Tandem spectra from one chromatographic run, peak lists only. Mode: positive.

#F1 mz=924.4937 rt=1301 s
strong (>30%): 924.499
medium (5-30%): 892.502 893.000 893.502 640.393
weak (<5%): 284.222 541.328 753.479 641.397 256.227 258.109 629.651 86.097 795.322 718.872 471.184 299.119 783.405 917.005 718.370 413.265 542.325 896.011 542.337 341.219 313.100 414.273 316.187 523.323 130.067 761.420 310.243 916.508 918.010

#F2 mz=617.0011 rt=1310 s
strong (>30%): 256.228 86.097
medium (5-30%): 284.223 257.231 238.217 285.227
weak (<5%): 240.098 258.110 89.060 339.167 130.066 87.100 497.202 498.199 266.212 449.237 133.087 120.045 215.139 357.179 129.066 241.083 287.082 243.132 212.102 258.234 101.071 239.220 84.044 144.046 177.112 283.121 311.174 260.162 102.055 287.116

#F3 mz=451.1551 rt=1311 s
strong (>30%): 451.156
medium (5-30%): 359.106 336.115 321.127 434.128 360.110 247.122 425.177
weak (<5%): 130.065 249.156 435.133 341.236 322.130 211.101 403.290 234.078 324.113 235.088 195.122 320.119 337.117 245.107 257.109 335.149 385.282 296.117 211.120 250.155 323.227 144.045 426.180 361.113 433.143 201.044 386.286 213.135

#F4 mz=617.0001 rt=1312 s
strong (>30%): 256.228 86.097
medium (5-30%): 284.223 257.231 238.217
weak (<5%): 240.099 285.227 258.109 87.100 339.168 215.139 266.212 357.179 102.055 101.071 258.234 243.135 242.150 129.067 271.121 286.229 283.122 598.188 89.060 153.127 239.222 449.235

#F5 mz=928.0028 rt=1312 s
strong (>30%): 925.001 924.498 925.502 928.009 926.004 893.005
medium (5-30%): 640.392 258.110 892.504 541.326 284.221 893.497 256.228 339.291 242.152 86.097 641.395 753.478 761.417 413.264 370.089 426.129 598.319 228.134 257.230 896.007 718.867 339.169 754.471
weak (<5%): 534.185 600.197 623.377 454.168 498.164 466.195 916.493

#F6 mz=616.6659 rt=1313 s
strong (>30%): 256.228 86.097
medium (5-30%): 284.223 257.231 238.218 240.099
weak (<5%): 285.226 258.109 87.100 339.167 357.179 102.055 215.140 266.212 239.220 101.071 311.171 243.135 598.193 258.234 84.044 413.265 129.065 242.151 195.079 144.044

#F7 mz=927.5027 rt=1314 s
strong (>30%): 925.503 925.000 924.499 927.504 926.001
medium (5-30%): 893.003 640.393 893.504 892.500 284.224 86.097 753.476 641.397 541.325 256.227 413.266 896.012 894.003
weak (<5%): 242.151 881.531 542.324 129.067 761.415 608.318 622.383 917.503 629.658 754.485 258.109 918.013 285.225 678.348 903.466 912.482 679.347 642.397

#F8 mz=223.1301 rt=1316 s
strong (>30%): 207.033 209.011 191.001
medium (5-30%): 84.960 97.970 208.037 101.950 211.009 73.047 207.070 113.964 56.965 210.013 219.177 132.959 171.093 131.974 143.998 117.980 192.003 193.000 209.083 69.069 223.131 143.934 217.087
weak (<5%): 155.974 189.043 207.136 178.033 203.144 207.100 147.102 203.062 128.984 206.039

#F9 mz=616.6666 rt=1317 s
strong (>30%): 256.228 86.097
medium (5-30%): 284.223 257.232 238.217 285.226
weak (<5%): 87.100 240.099 258.110 598.189 258.233 215.139 84.045 357.176 101.071 339.168 133.086 239.221 243.134 311.173 449.236 599.193 89.060 570.194 130.066 242.150

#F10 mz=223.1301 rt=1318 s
strong (>30%): 207.034 209.013 84.960 191.001
medium (5-30%): 101.950 131.003 97.969 210.013 83.086 192.001 208.035 141.959 73.046 207.070 182.084 143.999 219.178 81.069 191.023 86.007 96.938 155.975 97.991 102.971 98.975 144.044 156.975 203.058 178.029 79.055 207.096 211.012 109.969 170.962 211.019 184.969

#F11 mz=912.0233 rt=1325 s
strong (>30%): 666.408 310.238 282.244 258.109 567.341 667.411 439.281 640.393 779.493
medium (5-30%): 357.178 568.344 634.327 311.241 240.098 242.151 506.267 284.223 668.413 389.187 256.228 456.309 541.324 341.220 641.397 470.262 413.267 747.409 780.500 753.474 334.196 635.327 259.113 329.183 276.102 638.414 452.255

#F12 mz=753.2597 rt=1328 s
strong (>30%): 566.198 567.201
medium (5-30%): 753.264 568.206 565.193
weak (<5%): 448.167 312.113 271.123 476.166 347.137 195.002 592.213 188.071 211.125 313.098 475.162 447.165 449.173 273.102 564.182 274.108 578.194 636.202 144.044 513.196 466.176 299.118 451.157 424.146 334.138 255.150 310.136 356.142 478.140 436.178 130.067

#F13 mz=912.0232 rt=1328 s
strong (>30%): 666.409 310.239 282.244 567.340 258.110 667.412 439.280
medium (5-30%): 357.177 779.493 242.151 506.266 311.241 640.394 568.345 389.185 240.099 456.308 649.384 276.102 284.222 634.326 747.404 341.219 340.152 598.322 246.146 339.164 780.495 256.228 86.096 648.399 101.070 635.325 517.243 638.407 469.277

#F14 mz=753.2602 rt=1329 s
strong (>30%): 566.199 567.201
medium (5-30%): 753.263 568.206 310.110 195.003 565.192
weak (<5%): 569.202 564.181 245.108 256.227 476.162 424.181 312.114 188.071 636.208 622.222 299.116 144.044 477.136 637.205 311.116 578.199 475.155 271.121 426.132 239.237 283.124 315.111 313.094 449.180 130.066 314.129 398.166 211.118 440.162

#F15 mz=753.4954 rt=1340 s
strong (>30%): 753.499
medium (5-30%): 299.116
weak (<5%): 89.060 427.268 195.002 269.108 211.121 452.137 549.489 261.130 398.163 272.127 566.195 309.103 164.008 270.110 442.181 425.189 383.102 393.248 506.174 198.076 263.100 347.132 265.254 477.176 310.135 436.140 133.085 564.169 295.127 343.129 617.543 144.045 451.192 274.109

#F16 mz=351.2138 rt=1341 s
strong (>30%): 351.215 98.976
medium (5-30%): 130.066 89.059 120.045 81.070 266.154 199.065 287.083 144.045 259.121 257.106 283.122 309.138 216.031 146.059 221.032 213.125 242.083 294.148 71.085 331.080 224.073 196.077 311.118 211.119 271.124 286.072 180.082 84.960 243.101 248.939 326.179 85.102 313.094 313.211

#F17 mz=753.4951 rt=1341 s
strong (>30%): 753.498
weak (<5%): 195.004 299.115 313.098 86.096 211.118 188.072 130.065 245.108 449.187 301.136 270.115 246.110 295.125 566.198 299.129 285.108 200.069 302.136 273.105 299.081 271.122 277.097 286.109 258.109 307.120 427.271 309.102 386.195 310.137 313.134 323.119 89.059 481.164 81.069 275.120

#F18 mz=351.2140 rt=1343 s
strong (>30%): 351.215
medium (5-30%): 120.044 287.081 130.066 294.149 181.053 83.086 118.066 238.158 211.120 67.054 331.224 216.037 84.959 144.046 283.123 174.094 184.076 282.101 131.074 310.097 85.102 59.031 95.087 243.088 334.094 95.061 201.057 237.093 89.059 303.129 212.119 226.041 313.133 340.114 293.107

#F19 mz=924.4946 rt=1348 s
strong (>30%): 640.392 924.495 360.184 242.150 284.223 258.108 829.433 666.413 414.266 144.045 299.121 892.503 240.098 284.096 716.357 285.102 779.491
medium (5-30%): 256.228 575.503 271.122 529.375 313.133 349.008 285.224 361.186 577.523 795.328 753.469 486.172 893.505 895.560 312.112 410.166 355.235 312.263 629.323

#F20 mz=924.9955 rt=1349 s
strong (>30%): 925.001
medium (5-30%): 640.394 716.356 360.185 892.997 242.150 284.223 717.357 892.498 299.118 258.111 357.176 617.286 285.102 753.480 256.231 541.328 829.439 413.263 718.363 728.473 727.475 893.499 894.005 641.397
weak (<5%): 483.291 489.228 542.330 595.556 895.551 341.220 361.190 130.064 373.243 779.494 284.096

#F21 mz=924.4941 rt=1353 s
strong (>30%): 924.499
medium (5-30%): 716.352 360.184 829.442 727.472 617.289 717.356 892.496 242.151 893.004 640.392 299.118 256.228 285.102 284.223 893.500 258.108 489.226 614.388 357.178 361.185 895.564 728.480 86.096
weak (<5%): 284.095 830.438 718.361 339.295 541.326 349.007 373.243 753.476 341.220 271.124 597.362 101.072

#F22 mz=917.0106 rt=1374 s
strong (>30%): 640.393 284.222 541.324 256.228 641.397 258.109
medium (5-30%): 753.475 413.266 917.011 754.478 662.375 542.327 285.226 563.304 357.177 430.292 623.370 775.456 612.397 86.096 240.099 257.231 663.379 414.267 642.396 310.239 666.410 598.322
weak (<5%): 622.382 783.403 228.136 452.252 903.518 775.411 881.536 341.221

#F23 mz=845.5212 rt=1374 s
strong (>30%): 845.525
weak (<5%): 592.543 278.219 86.097 256.229 347.140 274.972 89.060 313.276 130.066 591.537

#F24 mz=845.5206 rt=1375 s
strong (>30%): 845.525
weak (<5%): 563.509 255.234 89.059

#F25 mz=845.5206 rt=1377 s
strong (>30%): 845.525
weak (<5%): 133.086 591.535

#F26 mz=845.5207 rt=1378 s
strong (>30%): 845.525
weak (<5%): 255.235 89.060

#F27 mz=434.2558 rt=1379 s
strong (>30%): 434.258
medium (5-30%): 431.249 431.751 233.189 407.206 233.069 189.047 211.120 271.122 432.250 361.277 405.161 303.112 321.145 257.109 144.044 89.060 387.242 402.155 197.072 363.175 277.096 133.084 234.195 324.079 291.019
weak (<5%): 432.752 363.152 351.152 331.221 414.162 130.066 256.166 313.206 355.251 295.193

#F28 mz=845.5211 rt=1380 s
strong (>30%): 845.525
weak (<5%): 133.086 591.535 592.540 274.971 575.506 563.504 529.373 277.218 321.242 453.177 313.098 255.236

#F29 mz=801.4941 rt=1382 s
strong (>30%): 801.498

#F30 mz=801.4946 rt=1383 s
strong (>30%): 801.498

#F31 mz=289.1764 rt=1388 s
strong (>30%): 120.045
medium (5-30%): 289.178 121.048 267.196 268.198 280.167 262.156 279.163 261.151 92.050 283.155 281.171
weak (<5%): 287.183 71.085 84.961 233.090 175.060 269.200 258.114 195.102 89.060 286.188 79.054 225.078 140.991 272.091 205.045 211.132 263.187 95.017 95.085 176.067 210.119 250.186 122.049 221.083

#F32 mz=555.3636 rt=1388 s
strong (>30%): 289.178
medium (5-30%): 267.196 290.182 268.200
weak (<5%): 279.164 289.154 261.154 527.342 291.184 297.175 501.362 483.353 528.345 304.180 307.189

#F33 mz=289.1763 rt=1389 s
strong (>30%): 120.044 279.163 267.197 289.178
medium (5-30%): 268.198 92.049 280.168 84.960 121.048 287.183 261.155 262.157 233.090
weak (<5%): 99.082 283.156 261.103 71.086 130.066 286.182 275.159 72.082 177.031 196.103 263.902 233.112 199.066 93.034 168.079 245.092 136.994 207.035 67.055 217.051 245.110 146.060 237.098

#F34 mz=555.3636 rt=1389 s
strong (>30%): 289.178
medium (5-30%): 267.196 290.182 268.200
weak (<5%): 279.164 289.155 261.153 527.342 291.184 297.175 501.362 483.352 528.345 307.189 233.092

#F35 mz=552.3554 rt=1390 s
strong (>30%): 289.178
medium (5-30%): 267.196 290.181 419.264
weak (<5%): 527.342 419.766 289.155 268.199 304.181 428.270 528.345 261.153 545.353 483.352 420.267 295.175 501.363 307.189

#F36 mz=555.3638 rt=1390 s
strong (>30%): 289.178
medium (5-30%): 267.196 290.182 268.199 289.155
weak (<5%): 279.164 261.153 527.342 291.185 297.175 501.362 304.180 528.346 483.352 307.189 233.092

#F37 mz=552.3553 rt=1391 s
strong (>30%): 289.178
medium (5-30%): 267.196 290.182 419.264
weak (<5%): 527.342 289.155 268.200 419.766 304.180 528.345 428.269 483.353 295.175 261.153 307.188 279.164

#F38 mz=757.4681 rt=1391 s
strong (>30%): 757.472
weak (<5%): 267.196

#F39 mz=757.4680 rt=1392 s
strong (>30%): 757.472
weak (<5%): 267.196

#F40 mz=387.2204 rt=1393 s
strong (>30%): 387.222 267.196
medium (5-30%): 268.199 369.159 233.071 341.165 279.163 265.217 277.096 297.175 365.151 195.138 253.156 353.184 305.141 219.179 89.060 261.153 189.045 183.078 321.123 311.224 269.201 323.154 303.114 218.098 240.111
weak (<5%): 343.159 367.247 266.218 324.326 262.156 233.189 298.179 85.101 267.136

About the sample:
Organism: Pseudomonas putida
Instrument: maXis
Preparation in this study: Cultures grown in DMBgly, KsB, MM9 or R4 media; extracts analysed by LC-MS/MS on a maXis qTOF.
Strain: BW11M1
Medium: DMBgly
Project: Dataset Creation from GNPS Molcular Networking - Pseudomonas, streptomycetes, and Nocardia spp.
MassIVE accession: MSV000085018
